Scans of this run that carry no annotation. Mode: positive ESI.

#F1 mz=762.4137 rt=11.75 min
122.0989=6
173.0819=5
373.1879=10
384.3181=13
385.3248=25
386.3314=9
386.3524=4
390.2249=6
401.3504=12
402.3578=10
403.3524=12
419.0401=5
665.6052=6
666.6126=27
667.6069=100
684.5908=6
685.6138=17
702.6504=8
703.6165=38
704.6195=5
717.6003=8
745.3616=31

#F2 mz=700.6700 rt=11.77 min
105.0699=5
164.0927=4
355.3010=7
358.3093=16
375.3438=13
384.3269=38
385.3312=3
386.3424=26
400.3431=4
401.3534=40
403.3644=10
403.3928=3
641.5948=47
664.5713=3
664.6057=7
665.5988=100
682.6165=16
683.6153=18
690.5278=8
690.5633=3
690.6053=7
700.6718=34

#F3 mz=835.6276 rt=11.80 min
116.9676=6
195.0361=100
356.0627=3
359.0620=3
667.5981=5
723.6014=9
835.6220=67

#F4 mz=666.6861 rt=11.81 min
100.1129=7
355.3744=8
364.3633=2
365.3444=2
366.3749=4
381.3847=9
382.3881=12
383.3989=18
384.3216=4
384.4034=17
385.3210=2
621.6091=11
621.6329=22
645.6191=3
648.5634=3
648.5830=5
648.6453=100
648.6948=3
663.5775=18
663.6309=2

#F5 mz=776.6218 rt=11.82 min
195.0396=5
299.2585=13
327.2847=57
355.3219=13
384.3283=16
403.3667=27
579.5403=100
579.5698=16
641.6093=17
641.6415=8
667.5943=30
689.5684=31
689.5978=17
689.6240=13
689.6574=13
703.6248=18
717.6058=4
776.6276=14

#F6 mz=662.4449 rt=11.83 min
73.0332=14
74.0956=3
100.1083=4
136.0595=4
291.2235=3
355.3763=38
383.4068=33
389.3370=7
563.4608=7
577.4664=27
604.5579=14
645.6297=24
662.4513=100

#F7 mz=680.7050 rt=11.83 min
100.1136=4
355.3724=14
364.3574=9
380.3725=3
381.3849=40
382.3842=2
383.3963=18
439.2072=9
495.2708=7
496.2758=3
551.3453=5
595.2820=2
607.4185=2
621.6239=100
644.6162=21
645.6282=89
662.5854=8
662.6440=7
663.4504=25
663.6205=10
663.6404=24

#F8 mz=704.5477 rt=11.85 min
164.0931=15
384.3199=1
385.3151=1
385.3351=1
386.3354=3
387.3463=2
388.3510=1
401.3502=1
402.3582=1
403.3427=1
403.3584=2
404.3685=2
641.5807=1
666.6114=1
668.6106=10
669.6099=8
686.6167=1
686.6461=1
687.5897=1
687.6227=4
702.3304=1
704.5475=100

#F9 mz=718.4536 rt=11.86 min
355.3003=5
384.3289=38
401.3546=33
506.4547=3
638.5060=2
665.5986=100
683.6100=22
701.6204=41

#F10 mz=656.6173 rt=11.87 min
97.1040=6
105.0740=10
125.1390=6
284.2838=7
294.3158=25
295.2966=11
309.3122=7
312.3212=64
326.3437=15
344.3104=23
352.3080=6
353.3081=6
358.3043=12
375.3437=12
384.3308=11
401.3517=29
620.5912=18
620.6110=9
638.5929=40
638.6205=80
639.5639=53
656.6082=100

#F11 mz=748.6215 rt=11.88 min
184.0736=6
384.3254=10
385.3304=21
386.3324=12
401.3503=7
402.3543=18
403.3546=12
665.6098=3
666.6012=6
667.6015=100
685.6158=17
695.6275=2
702.6181=7
703.6317=42
748.6318=16

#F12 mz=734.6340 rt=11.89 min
372.3209=24
384.3102=18
384.3268=20
399.3392=16
403.3601=31
649.5665=20
654.4686=20
663.5743=38
663.6124=24
667.5834=48
667.6125=24
681.5573=20
681.5909=77
681.6139=57
685.6231=16
699.6234=16
703.6096=70
716.5724=17
717.3433=21
717.5499=25
717.5804=15
717.6148=100

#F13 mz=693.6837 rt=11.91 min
100.1091=2
101.1179=7
381.3842=26
648.6258=25
675.6666=100
675.7061=11
675.7275=17
678.6440=40
693.6888=29

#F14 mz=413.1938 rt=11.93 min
100.1119=7
101.1126=3
301.1432=16
353.1511=10
395.1791=4
413.1898=100

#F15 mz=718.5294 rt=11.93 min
355.3002=4
367.2987=2
384.3269=40
401.3539=31
665.5967=100
683.6091=22
701.6171=43

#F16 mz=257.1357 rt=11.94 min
107.0489=2
257.1371=100

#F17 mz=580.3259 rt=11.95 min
46.0707=2
109.1020=6
266.2915=23
279.2753=2
284.2940=5
302.3085=10
324.3200=5
332.2957=3
562.5564=100
580.3210=5

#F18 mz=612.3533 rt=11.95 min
73.0482=28
107.0486=26
133.0641=19
163.0758=20
221.0849=16
223.1303=45
268.9932=23
281.0485=30
283.0466=26
284.3054=18
313.2759=27
327.2850=33
339.2981=17
355.0717=73
356.0565=13
356.0766=28
357.0685=100
402.9841=17
576.5527=25
577.5298=67
594.5661=67
612.3455=50

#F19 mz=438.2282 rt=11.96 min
91.0546=29
105.0682=25
107.0476=26
107.9668=23
121.0663=4
133.0647=50
133.0776=14
145.0616=2
163.0731=47
181.0887=16
197.1015=7
239.1485=8
271.1367=21
353.1136=13
353.1338=100

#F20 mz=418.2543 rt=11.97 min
46.0693=46
55.0559=5
73.0640=3
101.0632=17
111.0432=30
129.0564=48
135.0838=6
147.0614=6
183.0977=20
191.1057=5
201.1142=100
255.1587=13
329.1673=20
400.3241=7
401.2115=76

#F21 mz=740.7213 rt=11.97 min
100.1137=4
364.3620=3
381.3815=17
645.6268=100
646.6288=5
647.4468=20
663.6301=26
681.6474=60
740.7209=5

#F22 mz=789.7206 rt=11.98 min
88.1131=11
384.3334=23
402.3697=4
429.3695=4
666.6365=10
694.6143=47
702.6071=11
704.6343=100
704.6528=26
730.6519=5
730.7009=24
773.3896=17

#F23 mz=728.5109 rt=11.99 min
365.3620=7
382.3863=18
384.3324=35
386.3425=44
401.3531=26
403.3692=25
441.3226=15
565.5132=11
643.5212=100
646.6438=11
647.6326=66
665.5864=38
665.6122=21
665.6451=30
668.6237=10
669.5962=7
669.6289=31
682.6433=13
683.5659=7
683.6116=36
683.6621=31
693.6170=25

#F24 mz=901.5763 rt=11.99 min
365.3487=2
531.2303=9
559.2216=3
563.2352=2
563.2687=2
591.2103=1
591.2627=44
622.2756=4
623.2498=2
623.2831=16
623.3102=9
647.6211=2
707.5942=1
725.5905=1
728.6298=3
869.5421=13
869.5676=5
869.5803=2
901.5742=100

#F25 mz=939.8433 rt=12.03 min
358.3101=14
375.3382=12
384.3267=11
401.3524=12
639.5787=100
665.6232=3
921.8123=9
921.8633=6
939.8366=89

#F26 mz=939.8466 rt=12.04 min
358.3073=15
375.3371=12
384.3282=10
401.3522=14
639.5821=100
665.5837=2
921.8397=21
921.9002=3
939.8471=83

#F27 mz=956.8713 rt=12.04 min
358.3105=13
375.3391=10
384.3242=8
401.3494=10
639.5767=100
665.5722=3
921.8120=10
921.8506=11
939.8389=69
939.9187=4

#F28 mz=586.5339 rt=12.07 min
85.0984=5
89.0610=55
107.0484=17
133.0887=29
163.0759=14
195.0355=12
569.4399=100

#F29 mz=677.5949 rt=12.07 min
353.1362=6
616.5619=39
616.5817=10
642.5778=13
677.5989=100

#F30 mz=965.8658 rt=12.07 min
382.3919=7
384.3188=7
384.3319=14
384.3555=7
401.3408=11
401.3610=14
646.6219=6
646.6519=18
647.6226=21
663.6310=6
665.5909=100
665.6310=29
920.8808=23
947.8177=4
947.8704=54
965.8585=84

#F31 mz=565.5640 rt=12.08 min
122.0936=2
281.2990=23
282.2785=78
299.3029=22
309.3161=2
309.3336=16
310.3083=100
327.3372=33
395.1924=4
565.5602=61

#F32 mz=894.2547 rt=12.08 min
80.0506=100
724.5925=28
724.6324=5
809.6279=15

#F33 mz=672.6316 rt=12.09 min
105.0682=13
122.0938=4
163.0759=2
274.2171=4
309.1540=3
344.3282=3
358.3156=4
372.3242=63
372.3514=6
375.3227=3
375.3418=6
386.3394=61
389.3605=16
400.3509=3
403.3706=27
637.5623=6
641.5826=8
654.6133=21
655.5576=8
655.6080=100
655.6924=6
672.6255=6

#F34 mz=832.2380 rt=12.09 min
73.0482=2
147.0666=4
207.0341=4
221.0844=17
267.0000=5
281.0515=29
295.1001=3
326.9624=3
341.0171=11
355.0705=73
400.9877=4
415.0377=7
429.0864=10
503.1089=9
577.1265=4
815.2027=1
832.2391=100

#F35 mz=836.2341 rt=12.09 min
221.0838=7
222.0856=3
223.0822=3
266.9973=4
281.0532=9
282.0551=5
283.0484=9
343.0157=3
355.0700=12
356.0709=11
357.0708=24
358.0687=8
359.0605=6
417.0309=3
431.0793=4
432.0942=3
433.0947=3
505.1162=3
506.0945=3
665.6110=6
701.6054=3
836.2394=100

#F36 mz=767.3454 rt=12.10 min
395.1761=11
467.3816=1
494.4003=3
667.6124=1
682.6222=3
707.6077=6
767.3433=100

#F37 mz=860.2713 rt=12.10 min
46.0675=7
195.0337=9
648.6511=23
665.6450=15
666.6544=25
724.5978=4
860.2695=100

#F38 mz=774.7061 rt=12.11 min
74.0976=33
384.3001=7
384.3267=22
401.3541=8
412.3542=5
587.5269=11
587.5909=11
665.5526=6
665.5959=93
665.6395=24
667.6198=9
683.5617=6
683.6078=67
693.6273=25
697.6664=6
701.6139=100
774.7067=36

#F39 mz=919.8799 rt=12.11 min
338.3354=2
355.3696=3
364.3517=1
381.3901=4
619.6071=51
619.6380=15
901.8317=3
901.8771=11
901.9042=2
919.8795=100

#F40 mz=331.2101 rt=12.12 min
79.0553=17
91.0536=28
92.0569=17
98.9825=18
105.0686=85
106.0740=42
107.0462=36
108.0522=15
117.0630=12
121.0647=23
132.0555=18
133.0633=62
134.0675=40
158.0946=13
160.0817=12
163.0750=36
164.0734=29
189.0929=17
190.0944=18
278.1212=18
301.1607=25
331.2107=100

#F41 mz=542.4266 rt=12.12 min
45.0369=4
73.0673=16
89.0600=38
101.0627=43
133.0899=21
177.1103=86
371.2315=24
525.3745=56
525.4139=98
542.4332=100

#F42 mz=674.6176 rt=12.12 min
131.0848=3
133.0874=2
285.2327=2
358.3120=31
375.3347=18
375.3754=2
384.3251=24
401.3494=11
401.3849=3
639.5766=100
657.5974=26

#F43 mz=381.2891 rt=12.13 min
60.0796=2
69.0451=4
89.0579=2
94.0663=34
102.1265=3
136.1107=27
213.1042=84
255.1526=86
297.1983=97
297.2200=7
339.2446=100
381.2854=93

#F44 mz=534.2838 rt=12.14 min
60.0849=27
73.0285=3
101.0617=7
155.0689=26
173.0820=75
217.0990=2
345.1561=15
353.1389=9
517.2012=7
517.2285=100

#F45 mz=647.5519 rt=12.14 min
94.0653=2
100.1156=4
113.1080=3
131.0811=3
257.1379=3
297.1972=2
339.2449=6
360.3261=50
366.3755=4
381.2894=11
381.3615=2
381.3799=11
383.3958=11
402.3714=39
426.4128=6
444.4219=89
647.5541=100

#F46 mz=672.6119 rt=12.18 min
107.0497=5
133.0645=4
189.0834=6
252.2769=10
264.2595=14
265.2508=6
269.2570=6
282.2696=6
282.2833=9
282.2906=5
358.3013=11
372.3313=30
386.3386=30
389.3516=7
455.3525=8
618.5944=5
636.5910=43
637.5670=24
654.6104=84
655.3972=5
655.6098=59
672.6185=100

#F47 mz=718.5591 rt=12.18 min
355.2988=4
384.3266=38
401.3530=30
665.5967=100
683.6053=23
701.6152=47
718.5593=7

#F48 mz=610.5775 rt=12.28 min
73.0477=11
147.0613=10
221.0845=30
222.0793=7
256.2679=5
264.2703=5
265.2562=5
267.0055=42
267.9948=24
281.0538=31
282.0542=21
311.3021=5
326.3061=60
326.9485=7
344.3282=7
354.3399=49
355.0698=100
356.0713=69
401.9818=8
401.9960=6
565.5778=9
592.5780=14

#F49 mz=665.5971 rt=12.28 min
100.1123=6
364.3613=5
366.3757=5
381.3832=26
383.4007=22
384.3281=7
401.3618=5
647.6449=100
665.5916=8

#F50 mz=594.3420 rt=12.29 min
46.0692=1
60.0823=31
71.0867=1
83.0874=5
195.0358=10
214.2488=6
214.2560=11
215.1273=11
256.2619=9
266.9944=5
309.3307=12
310.3091=19
310.3219=15
311.3129=5
328.3322=11
395.1729=6
395.1855=9
562.5578=35
576.5634=44
576.5871=14
576.6143=7
594.3429=100

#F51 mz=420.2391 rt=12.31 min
46.0673=19
73.0656=35
80.0519=18
86.1063=6
91.0583=20
105.0714=7
107.0484=21
107.9654=16
113.0507=7
113.0620=11
121.0666=11
133.0657=38
135.0831=16
145.0650=29
147.0790=66
150.0273=17
163.0782=52
171.1382=38
215.1307=43
335.1229=100
335.1336=13
420.2353=14

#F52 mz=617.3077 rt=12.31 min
89.0598=38
557.2451=96
600.4249=100

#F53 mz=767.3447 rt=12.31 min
102.1304=2
395.1796=1
707.6356=8
767.3421=100

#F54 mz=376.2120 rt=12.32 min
46.0669=54
80.0546=31
91.0577=22
133.0604=40
133.0694=20
234.0652=53
376.2118=100

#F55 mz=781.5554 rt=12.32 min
381.3867=2
382.3872=2
395.1696=3
646.6292=6
646.6611=5
664.6469=5
681.6768=5
682.6475=13
682.6755=4
723.6027=100
724.6012=3
724.6373=3

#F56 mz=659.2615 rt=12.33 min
105.0681=3
228.2023=3
358.3109=17
359.3116=39
360.3165=19
375.3448=8
375.3749=4
376.3374=7
385.3326=4
386.3351=20
386.3542=3
387.3440=8
402.3517=4
403.3680=6
545.1901=7
546.1872=5
601.2242=2
641.5779=41
641.6219=5
642.5828=29
642.6102=13
659.2573=100

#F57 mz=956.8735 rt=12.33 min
384.3286=20
401.3495=15
401.3658=7
639.5623=5
639.6212=5
659.6023=5
665.5870=100
683.6141=20
921.8193=8
921.8504=8
939.7901=8
939.8455=81
939.9200=3
940.8239=2

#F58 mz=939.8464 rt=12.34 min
384.3248=12
386.3445=13
401.3541=23
639.5809=4
665.5968=100
683.6033=14
921.7973=5
921.8539=23
939.8401=70

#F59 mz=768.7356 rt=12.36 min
83.0898=1
100.1129=20
105.0692=2
386.3397=36
403.3663=24
495.4332=5
630.5975=2
645.6164=3
669.6249=69
673.6323=2
681.6671=4
708.5869=1
709.6900=3
733.6341=1
733.6647=1
766.3328=3
768.7380=100

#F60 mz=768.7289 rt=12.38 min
100.1130=25
105.0681=4
386.3383=49
403.3640=22
495.4450=2
669.5971=16
669.6309=67
768.7366=100

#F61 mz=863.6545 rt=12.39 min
116.9696=9
195.0367=100
386.3360=2
386.3511=2
692.6201=2
723.5870=11
863.6497=60

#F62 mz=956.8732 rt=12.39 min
367.3045=3
384.3238=22
401.3535=22
639.5724=6
639.5936=7
665.5946=100
683.6074=10
921.7939=6
921.8287=10
921.8513=3
939.7736=5
939.8367=92
939.8806=16
939.9064=3
956.8784=3

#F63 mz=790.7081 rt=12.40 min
105.0789=4
122.0962=57
384.3200=4
386.3362=100
386.3608=12
401.3546=30
403.3784=4
665.6010=10
665.6174=10
669.6318=10
701.6094=10
703.6255=7
705.6362=13

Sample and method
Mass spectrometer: TripleTOF 5600
Study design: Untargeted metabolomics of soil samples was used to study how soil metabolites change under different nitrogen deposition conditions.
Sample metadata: method: positive mode, TripleTOF 5600; run type: pooled QC
Study: Nitrogen deposition soil samples
Tags: untargeted soil metabolomics
